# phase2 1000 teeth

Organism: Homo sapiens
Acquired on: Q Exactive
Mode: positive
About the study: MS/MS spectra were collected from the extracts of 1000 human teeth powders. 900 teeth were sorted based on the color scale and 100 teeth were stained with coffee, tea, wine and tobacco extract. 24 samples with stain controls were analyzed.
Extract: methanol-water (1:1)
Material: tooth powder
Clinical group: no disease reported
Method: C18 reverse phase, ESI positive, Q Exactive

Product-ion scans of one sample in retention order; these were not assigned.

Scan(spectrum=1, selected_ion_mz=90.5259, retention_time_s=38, MZ=np.array([79.0181,88.0232]), ab=np.array([100,45]))

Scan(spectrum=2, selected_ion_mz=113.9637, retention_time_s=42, MZ=np.array([86.0602,90.9477,91.0573,96.0443,96.0809,97.0285,108.9584,113.9637]), ab=np.array([100,63,11,4,3,3,17,25]))

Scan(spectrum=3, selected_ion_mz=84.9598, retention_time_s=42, MZ=np.array([84.9599,85.0286,85.0399,85.0477,85.0651,85.0761,85.0843]), ab=np.array([100,17,13,14,6,16,5]))

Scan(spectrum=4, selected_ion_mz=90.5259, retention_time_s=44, MZ=np.array([79.0181,88.0232]), ab=np.array([100,45]))

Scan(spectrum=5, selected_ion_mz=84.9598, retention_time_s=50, MZ=np.array([84.9599,85.0286,85.0397,85.0476,85.0650,85.0762,85.0844]), ab=np.array([100,14,13,14,7,11,4]))

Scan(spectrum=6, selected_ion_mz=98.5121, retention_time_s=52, MZ=np.array([77.9991,81.0337,81.0701,87.0042,90.9478,96.0094]), ab=np.array([8,2,3,100,15,7]))

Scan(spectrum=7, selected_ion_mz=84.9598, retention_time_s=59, MZ=np.array([84.9599,85.0286,85.0399,85.0477,85.0649,85.0762,85.0842]), ab=np.array([100,16,14,16,6,11,2]))

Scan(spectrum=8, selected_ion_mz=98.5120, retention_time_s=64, MZ=np.array([77.9989,81.0701,87.0042,90.9477,96.0093]), ab=np.array([9,3,100,11,8]))

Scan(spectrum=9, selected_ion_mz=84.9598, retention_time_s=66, MZ=np.array([84.9598,85.0286,85.0398,85.0477,85.0651,85.0761,85.0843]), ab=np.array([100,16,12,15,6,13,4]))

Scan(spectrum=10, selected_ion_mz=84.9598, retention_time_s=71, MZ=np.array([84.9599,85.0286,85.0399,85.0477,85.0649,85.0762,85.0843]), ab=np.array([100,14,11,11,6,10,4]))

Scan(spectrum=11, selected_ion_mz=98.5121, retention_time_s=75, MZ=np.array([77.9990,81.0702,87.0042,90.9477,96.0095]), ab=np.array([10,4,100,11,9]))

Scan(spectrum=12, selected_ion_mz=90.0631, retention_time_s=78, MZ=np.array([79.0181,87.0042,88.0233,90.0631]), ab=np.array([100,8,40,9]))

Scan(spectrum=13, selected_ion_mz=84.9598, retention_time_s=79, MZ=np.array([84.9599,85.0286,85.0398,85.0475,85.0649,85.0763,85.0843]), ab=np.array([100,12,15,12,5,12,2]))

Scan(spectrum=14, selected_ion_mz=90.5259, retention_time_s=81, MZ=np.array([79.0181,88.0233]), ab=np.array([100,38]))

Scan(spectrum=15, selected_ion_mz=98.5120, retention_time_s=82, MZ=np.array([77.9989,81.0701,87.0042,90.9477,96.0093]), ab=np.array([7,3,100,13,11]))

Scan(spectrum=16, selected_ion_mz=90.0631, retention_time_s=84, MZ=np.array([79.0181,87.0041,88.0233,90.0633]), ab=np.array([100,7,56,11]))

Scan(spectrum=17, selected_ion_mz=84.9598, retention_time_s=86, MZ=np.array([84.9598,85.0286,85.0399,85.0473,85.0649,85.0763,85.0844]), ab=np.array([100,14,15,9,9,12,2]))

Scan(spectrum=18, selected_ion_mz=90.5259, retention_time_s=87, MZ=np.array([79.0181,88.0232]), ab=np.array([100,51]))

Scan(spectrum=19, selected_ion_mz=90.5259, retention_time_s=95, MZ=np.array([79.0181,88.0233]), ab=np.array([100,39]))

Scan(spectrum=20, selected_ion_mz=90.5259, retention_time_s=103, MZ=np.array([75.0652,79.0181,84.9731,88.0232]), ab=np.array([2,100,3,53]))

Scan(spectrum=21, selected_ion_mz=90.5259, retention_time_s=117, MZ=np.array([79.0181,88.0232]), ab=np.array([100,36]))

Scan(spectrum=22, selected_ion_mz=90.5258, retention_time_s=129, MZ=np.array([79.0181,88.0232]), ab=np.array([100,36]))

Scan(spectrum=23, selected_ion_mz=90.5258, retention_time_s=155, MZ=np.array([75.9138,79.0181,81.0662,88.0233]), ab=np.array([4,100,4,31]))

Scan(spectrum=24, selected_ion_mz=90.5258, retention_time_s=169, MZ=np.array([79.0181,88.0234]), ab=np.array([100,35]))

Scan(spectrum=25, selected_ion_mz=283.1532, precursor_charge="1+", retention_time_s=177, MZ=np.array([75.0442,79.0546,83.0492,86.0965,93.0698,95.0491,97.0649,107.0854,113.0596,119.0855,131.0703,133.0647,135.0805,283.1513]), ab=np.array([2,1,4,1,1,2,1,16,9,2,4,8,33,100]))

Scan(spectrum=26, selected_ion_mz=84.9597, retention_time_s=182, MZ=np.array([84.9598,85.0284,85.0397,85.0477,85.0652,85.0761]), ab=np.array([100,10,29,6,5,23]))

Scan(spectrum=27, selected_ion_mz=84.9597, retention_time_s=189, MZ=np.array([84.9113,84.9598,85.0286,85.0397,85.0479,85.0651,85.0762,85.0843]), ab=np.array([2,100,4,35,11,4,27,4]))

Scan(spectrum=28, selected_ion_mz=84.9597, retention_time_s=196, MZ=np.array([84.9598,85.0285,85.0398,85.0474,85.0649,85.0762]), ab=np.array([100,10,24,4,5,19]))

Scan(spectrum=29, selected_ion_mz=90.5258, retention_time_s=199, MZ=np.array([79.0180,88.0231,88.0492]), ab=np.array([100,33,7]))

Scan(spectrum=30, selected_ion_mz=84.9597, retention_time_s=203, MZ=np.array([84.9599,85.0287,85.0398,85.0478,85.0650,85.0761,85.0842]), ab=np.array([100,13,30,7,4,25,6]))

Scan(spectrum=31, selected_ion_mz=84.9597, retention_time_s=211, MZ=np.array([84.9598,85.0286,85.0397,85.0479,85.0650,85.0763]), ab=np.array([100,7,29,4,4,25]))

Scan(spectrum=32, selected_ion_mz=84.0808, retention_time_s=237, MZ=np.array([84.0445,84.0809]), ab=np.array([100,45]))

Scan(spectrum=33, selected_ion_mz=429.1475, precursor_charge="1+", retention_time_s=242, MZ=np.array([119.0856,207.0349,235.0661,356.0926,357.1025,357.1397,358.1110,370.1077,370.1472,385.1306,385.1709,386.1383,386.1792,389.0896]), ab=np.array([8,46,15,11,88,17,24,23,8,100,29,66,9,11]))

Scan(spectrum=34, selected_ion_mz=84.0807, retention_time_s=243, MZ=np.array([80.7443,84.0809]), ab=np.array([3,100]))

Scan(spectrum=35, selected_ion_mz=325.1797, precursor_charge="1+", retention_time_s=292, MZ=np.array([111.0441,153.0547,181.0495,191.1066,209.1173,219.1012,237.1121,251.1285,269.1381,293.1746,295.1324,309.1480,310.1557,325.1794]), ab=np.array([1,2,2,1,31,1,27,1,6,3,2,1,3,100]))

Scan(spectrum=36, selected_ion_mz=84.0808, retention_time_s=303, MZ=np.array([84.0445,84.0809]), ab=np.array([100,30]))

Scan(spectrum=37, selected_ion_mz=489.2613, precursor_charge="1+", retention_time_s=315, MZ=np.array([113.0597,114.0631,119.0855,120.0887,325.1796,347.1619]), ab=np.array([26,8,4,3,19,100]))

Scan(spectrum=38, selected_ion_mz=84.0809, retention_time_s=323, MZ=np.array([78.2159,84.0809]), ab=np.array([3,100]))

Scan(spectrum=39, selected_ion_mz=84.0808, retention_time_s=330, MZ=np.array([84.0446,84.0559,84.0809]), ab=np.array([100,16,51]))

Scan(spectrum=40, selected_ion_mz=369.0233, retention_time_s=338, MZ=np.array([119.0855,154.0777,196.9345,214.9450,218.0635,219.0695,220.0745,274.9812,293.1392,325.1122,326.1160,336.1914,354.1478,369.0236]), ab=np.array([77,26,6,10,12,15,6,8,5,7,39,8,14,100]))

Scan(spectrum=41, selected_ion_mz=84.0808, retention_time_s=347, MZ=np.array([84.0445,84.0554,84.0809]), ab=np.array([100,16,58]))

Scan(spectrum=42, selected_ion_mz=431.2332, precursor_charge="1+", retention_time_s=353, MZ=np.array([113.0598,263.0468,319.1094,375.1723,431.2316]), ab=np.array([2,86,77,100,3]))

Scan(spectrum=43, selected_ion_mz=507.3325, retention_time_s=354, MZ=np.array([263.0458,264.0499,265.0524,266.0545,319.1095,320.1135,321.1156,322.1177,376.1757,377.1786,378.1811,433.2415,434.2441,490.3067]), ab=np.array([6,14,16,10,4,18,34,27,23,83,100,27,63,52]))

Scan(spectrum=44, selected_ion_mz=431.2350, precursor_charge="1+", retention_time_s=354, MZ=np.array([113.0598,263.0467,319.1093,375.1722,431.2333]), ab=np.array([2,78,74,100,3]))

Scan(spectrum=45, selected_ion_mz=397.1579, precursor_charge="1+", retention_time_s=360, MZ=np.array([154.0777,162.0550,190.0862,196.9341,208.0791,214.9454,217.0554,232.0790,272.9658,274.9812,353.0283,369.0236,369.1258,397.1581]), ab=np.array([11,7,22,1,53,3,1,7,2,6,3,26,8,100]))

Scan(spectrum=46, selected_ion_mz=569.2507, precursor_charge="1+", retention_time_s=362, MZ=np.array([181.0969,218.1178,219.1752,235.1447,237.1601,253.1537,277.1807,291.2068,309.2173,439.2632,457.2695,495.3222,513.3295,569.2511]), ab=np.array([7,2,4,8,5,2,6,26,38,2,12,2,8,100]))

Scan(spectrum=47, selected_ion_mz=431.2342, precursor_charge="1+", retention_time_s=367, MZ=np.array([113.0599,263.0467,319.1093,375.1723,431.2374]), ab=np.array([3,72,72,100,3]))

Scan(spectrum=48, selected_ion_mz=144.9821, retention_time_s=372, MZ=np.array([100.1121,103.9557,121.9662,144.9823]), ab=np.array([17,13,100,8]))

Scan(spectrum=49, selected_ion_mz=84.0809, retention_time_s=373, MZ=np.array([84.0445,84.0558,84.0808]), ab=np.array([100,14,73]))

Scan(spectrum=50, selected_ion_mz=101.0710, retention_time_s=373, MZ=np.array([101.0169,101.0346,101.0711,101.1154]), ab=np.array([4,20,100,4]))

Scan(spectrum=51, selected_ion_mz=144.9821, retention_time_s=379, MZ=np.array([100.1121,103.9556,121.9662,144.9822]), ab=np.array([20,14,100,8]))

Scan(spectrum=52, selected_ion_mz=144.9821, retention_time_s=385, MZ=np.array([100.1121,103.9556,121.9662,144.9822]), ab=np.array([18,14,100,7]))

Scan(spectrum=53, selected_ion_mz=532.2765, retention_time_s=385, MZ=np.array([91.0542,119.0855,120.0888,133.0648,134.0681,263.0464,319.1091,375.1720,431.2345,487.2973]), ab=np.array([3,100,36,14,5,4,8,21,9,6]))

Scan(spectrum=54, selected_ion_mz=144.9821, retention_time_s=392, MZ=np.array([100.1122,103.9556,121.9663,144.9823]), ab=np.array([15,13,100,8]))

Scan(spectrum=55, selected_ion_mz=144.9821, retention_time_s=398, MZ=np.array([100.1121,103.9556,121.9662,144.9822]), ab=np.array([13,13,100,8]))

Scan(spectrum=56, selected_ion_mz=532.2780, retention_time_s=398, MZ=np.array([91.0543,119.0856,120.0890,133.0649,134.0682,319.1093,375.1724,431.2349,487.2979]), ab=np.array([3,100,36,14,5,3,8,4,3]))

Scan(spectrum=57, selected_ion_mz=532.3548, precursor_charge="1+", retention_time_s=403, MZ=np.array([91.0542,113.0595,119.0855,120.0888,133.0647,134.0680,237.1640,263.0464,319.1092,375.1721,431.2345,487.2974,532.3553]), ab=np.array([3,3,100,38,16,6,2,6,13,33,14,9,9]))

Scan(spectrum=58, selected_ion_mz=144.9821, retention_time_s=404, MZ=np.array([100.1121,103.9556,121.9662,144.9821]), ab=np.array([14,14,100,9]))

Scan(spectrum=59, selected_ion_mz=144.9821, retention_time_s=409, MZ=np.array([100.1121,103.9556,121.9662,144.9822]), ab=np.array([19,14,100,8]))

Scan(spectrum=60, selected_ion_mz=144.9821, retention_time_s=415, MZ=np.array([100.1121,103.9556,121.9661,144.9821]), ab=np.array([17,14,100,8]))

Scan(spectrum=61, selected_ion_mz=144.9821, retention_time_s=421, MZ=np.array([100.1121,103.9556,121.9661,144.9821]), ab=np.array([22,14,100,8]))

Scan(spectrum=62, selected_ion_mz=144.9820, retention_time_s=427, MZ=np.array([100.1120,103.9555,121.9661,144.9821]), ab=np.array([18,14,100,8]))

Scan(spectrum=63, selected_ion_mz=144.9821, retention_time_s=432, MZ=np.array([100.1120,103.9555,121.9661,144.9821]), ab=np.array([18,14,100,8]))

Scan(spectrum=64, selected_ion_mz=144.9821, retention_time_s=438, MZ=np.array([100.1121,103.9555,121.9661,144.9821]), ab=np.array([16,14,100,9]))

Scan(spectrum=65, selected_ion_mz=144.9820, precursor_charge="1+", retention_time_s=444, MZ=np.array([100.1121,103.9555,121.9662,144.9822]), ab=np.array([21,14,100,8]))

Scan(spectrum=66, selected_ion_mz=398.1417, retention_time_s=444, MZ=np.array([137.9057,154.0778,155.0810,214.9446,273.9702,274.9809,275.9848,354.0323,368.0946,369.0241,369.1016,370.0270,383.1179,398.1422]), ab=np.array([1,3,5,2,1,2,3,3,4,1,1,21,5,100]))

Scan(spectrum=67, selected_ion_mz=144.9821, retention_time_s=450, MZ=np.array([100.1120,103.9555,121.9661,144.9821]), ab=np.array([22,13,100,9]))

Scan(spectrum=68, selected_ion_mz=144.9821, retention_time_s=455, MZ=np.array([100.1121,103.9556,121.9662,144.9821]), ab=np.array([21,14,100,8]))

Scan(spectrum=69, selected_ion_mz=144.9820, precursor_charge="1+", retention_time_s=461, MZ=np.array([100.1121,103.9556,121.9661,144.9820]), ab=np.array([13,13,100,9]))

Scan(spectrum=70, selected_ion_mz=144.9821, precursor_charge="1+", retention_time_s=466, MZ=np.array([100.1121,103.9556,121.9662,144.9822]), ab=np.array([10,15,100,8]))

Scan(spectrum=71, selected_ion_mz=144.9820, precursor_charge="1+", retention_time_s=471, MZ=np.array([100.1121,103.9555,121.9661,144.9822]), ab=np.array([11,13,100,9]))

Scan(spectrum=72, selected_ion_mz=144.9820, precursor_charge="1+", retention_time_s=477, MZ=np.array([100.1121,103.9556,121.9662,144.9822]), ab=np.array([10,13,100,8]))

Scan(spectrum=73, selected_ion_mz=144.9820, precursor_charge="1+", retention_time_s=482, MZ=np.array([100.1122,103.9557,121.9662,144.9822]), ab=np.array([14,13,100,9]))

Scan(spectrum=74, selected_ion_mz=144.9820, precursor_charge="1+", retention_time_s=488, MZ=np.array([100.1120,103.9556,121.9661,144.9823]), ab=np.array([16,13,100,9]))

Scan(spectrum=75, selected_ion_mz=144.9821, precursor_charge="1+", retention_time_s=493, MZ=np.array([100.1121,103.9556,121.9662,144.9822]), ab=np.array([17,13,100,9]))

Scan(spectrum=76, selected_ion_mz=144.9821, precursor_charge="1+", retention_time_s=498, MZ=np.array([100.1121,103.9555,121.9662,144.9821]), ab=np.array([19,14,100,11]))

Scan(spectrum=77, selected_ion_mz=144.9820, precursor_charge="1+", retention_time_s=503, MZ=np.array([100.1121,103.9556,121.9662,144.9821]), ab=np.array([20,13,100,8]))

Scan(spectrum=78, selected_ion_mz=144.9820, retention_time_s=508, MZ=np.array([100.1121,103.9555,121.9661,144.9822]), ab=np.array([18,14,100,10]))

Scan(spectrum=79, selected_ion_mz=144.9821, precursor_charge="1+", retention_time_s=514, MZ=np.array([100.1121,103.9556,121.9662,144.9821]), ab=np.array([17,14,100,10]))

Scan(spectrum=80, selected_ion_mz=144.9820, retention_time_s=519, MZ=np.array([100.1120,103.9556,121.9661,144.9820]), ab=np.array([16,11,100,8]))

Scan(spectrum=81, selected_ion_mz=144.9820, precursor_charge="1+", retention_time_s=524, MZ=np.array([100.1121,103.9556,121.9661,144.9821]), ab=np.array([16,13,100,9]))

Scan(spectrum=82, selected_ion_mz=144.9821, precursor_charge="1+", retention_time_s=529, MZ=np.array([100.1121,103.9555,121.9662,144.9821]), ab=np.array([15,12,100,9]))

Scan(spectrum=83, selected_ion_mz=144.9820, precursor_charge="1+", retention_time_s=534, MZ=np.array([100.1121,103.9556,121.9662,144.9822]), ab=np.array([13,12,100,8]))

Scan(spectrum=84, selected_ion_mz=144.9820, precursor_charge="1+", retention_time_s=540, MZ=np.array([100.1121,103.9555,121.9661,144.9821]), ab=np.array([15,14,100,9]))

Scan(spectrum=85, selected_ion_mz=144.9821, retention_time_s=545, MZ=np.array([100.1121,103.9555,121.9661,144.9822]), ab=np.array([11,13,100,9]))

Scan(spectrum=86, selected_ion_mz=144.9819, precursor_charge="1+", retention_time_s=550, MZ=np.array([100.1121,103.9555,121.9661,144.9821]), ab=np.array([13,13,100,10]))

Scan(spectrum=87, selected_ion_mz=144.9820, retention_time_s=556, MZ=np.array([100.1121,103.9555,121.9661,144.9821]), ab=np.array([12,15,100,9]))

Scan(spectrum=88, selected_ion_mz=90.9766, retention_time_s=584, MZ=np.array([88.0044,89.0019,90.9768]), ab=np.array([100,35,7]))

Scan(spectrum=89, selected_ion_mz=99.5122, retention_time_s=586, MZ=np.array([79.0182,81.0699,82.0291,82.0653,83.0131,83.0493,83.0858,88.0044,97.0097]), ab=np.array([3,4,4,5,3,3,10,100,61]))

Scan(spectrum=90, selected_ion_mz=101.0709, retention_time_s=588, MZ=np.array([83.9942,101.0711]), ab=np.array([2,100]))

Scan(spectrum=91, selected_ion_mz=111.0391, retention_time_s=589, MZ=np.array([77.9991,79.0181,83.0606,87.0042,88.0042,90.9478,96.0093,97.0096,99.0135]), ab=np.array([4,8,2,36,100,4,3,47,4]))

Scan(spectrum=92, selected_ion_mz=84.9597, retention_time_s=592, MZ=np.array([84.9112,84.9599,85.0397,85.0480,85.0648,85.0762]), ab=np.array([2,100,12,4,1,7]))

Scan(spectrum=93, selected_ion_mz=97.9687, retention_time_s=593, MZ=np.array([77.9989,86.0065,87.0041,90.9477,96.0093]), ab=np.array([9,7,100,33,8]))
